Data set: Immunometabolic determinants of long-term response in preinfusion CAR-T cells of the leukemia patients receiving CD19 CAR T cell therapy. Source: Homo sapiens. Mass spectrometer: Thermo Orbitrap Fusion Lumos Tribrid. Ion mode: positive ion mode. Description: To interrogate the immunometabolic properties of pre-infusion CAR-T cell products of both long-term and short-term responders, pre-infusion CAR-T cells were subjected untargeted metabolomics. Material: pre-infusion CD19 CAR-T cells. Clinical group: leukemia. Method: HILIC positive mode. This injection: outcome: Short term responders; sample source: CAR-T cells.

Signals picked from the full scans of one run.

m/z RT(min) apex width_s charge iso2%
159.113 6.81 1.1e6 64 - -
242.077 6.81 6.4e5 4 1 40
186.074 6.82 5.0e5 9 - -
96.044 6.82 4.0e5 10 - -
201.123 6.82 2.4e5 122 - -
329.167 6.82 2.1e5 4 - -
327.008 6.82 1.9e5 137 - -
155.082 6.82 1.2e5 18 - -
124.076 6.82 1.2e5 18 - -
187.058 6.82 1.0e5 4 - -
331.163 6.82 9.5e4 4 - -
307.186 6.82 9.4e4 4 - -
125.130 6.83 1.1e6 3 - -
359.124 6.83 8.3e5 12 - -
79.125 6.83 6.1e5 5 - -
252.020 6.83 5.6e5 16 - -
228.020 6.83 3.9e5 16 - -
232.056 6.83 3.1e5 12 - -
152.047 6.83 2.8e5 18 - -
127.133 6.83 2.7e5 4 - -
317.212 6.83 2.4e5 7 - -
295.096 6.83 2.4e5 5 - -
72.081 6.83 2.3e5 11 - -
337.143 6.83 1.9e5 6 - -
229.004 6.83 1.7e5 16 - -
317.033 6.83 1.5e5 9 - -
217.045 6.83 1.4e5 3 - -
156.113 6.83 1.1e5 17 - -
137.071 6.83 1.1e5 60 - -
251.970 6.83 1.0e5 11 - -
281.054 6.83 1.0e5 5 - -
97.065 6.83 9.2e4 14 - -
182.081 6.84 3.4e5 5 1 -
214.045 6.84 2.4e5 12 - -
83.068 6.84 2.1e5 5 - -
98.071 6.84 1.9e5 4 - -
290.014 6.84 1.5e5 11 - -
81.128 6.84 1.3e5 4 - -
170.081 6.85 4.9e5 12 - -
97.076 6.85 3.7e5 5 - -
205.068 6.85 2.2e5 7 - -
152.071 6.85 1.9e5 14 - -
136.076 6.85 1.2e5 5 - -
126.022 6.86 7.4e5 2 - -
90.091 6.86 3.2e5 5 - -
501.199 6.86 3.1e5 6 - -
210.074 6.86 2.5e5 7 - -
126.055 6.86 1.5e5 88 - -
431.164 6.86 1.3e5 11 - -
360.127 6.86 1.3e5 13 - -
126.144 6.86 1.2e5 5 - -
479.217 6.86 1.1e5 6 - -
148.982 6.86 9.8e4 4 - -
305.084 6.87 9.3e5 3 1 -
130.159 6.87 8.7e5 8 - -
70.065 6.87 2.2e5 4 - -
203.220 6.87 1.9e5 13 - -
357.070 6.87 1.6e5 2 - -
114.091 6.87 1.1e5 20 - -
266.173 6.87 9.7e4 12 - -
115.087 6.88 7.1e5 6 - -
316.983 6.88 3.4e5 2 - -
379.052 6.88 2.0e5 3 - -
185.960 6.88 1.7e5 2 - -
227.945 6.88 1.0e5 3 - -
317.961 6.88 9.5e4 2 - -
148.004 6.89 4.9e5 3 - -
317.097 6.89 2.2e5 2 - -
128.018 6.89 1.2e5 2 - -
307.146 6.89 1.1e5 2 - -
242.038 6.90 7.9e5 2 - -
314.059 6.90 2.6e5 3 - -
262.982 6.90 1.9e5 2 - -
173.078 6.90 1.9e5 2 - -
140.068 6.91 1.2e6 3 - -
251.989 6.91 9.9e5 6 - -
415.995 6.91 9.5e5 6 - -
488.047 6.91 8.7e5 2 - -
497.999 6.91 8.5e5 3 - -
406.044 6.91 7.2e5 2 - -
366.975 6.91 6.7e5 2 - -
292.960 6.91 6.6e5 2 - -
202.969 6.91 4.7e5 3 - -
128.953 6.91 3.9e5 2 - -
226.988 6.91 3.5e5 3 - -
224.199 6.91 2.7e5 2 - -
448.978 6.92 6.5e5 2 - -
80.948 6.95 9.9e5 3 - -
492.960 6.95 9.5e5 7 - -
299.009 6.95 7.6e5 9 - -
108.250 6.96 1.1e6 7 - -
269.995 6.96 1.0e6 2 - -
93.669 6.96 9.9e5 7 - -
654.969 6.96 9.3e5 8 - -
284.993 6.96 9.1e5 5 - -
747.001 6.96 8.8e5 8 - -
410.957 6.96 7.9e5 10 - -
328.954 6.96 5.3e5 3 - -
202.088 6.98 1.0e6 3 - -
84.559 6.98 7.4e5 8 - -
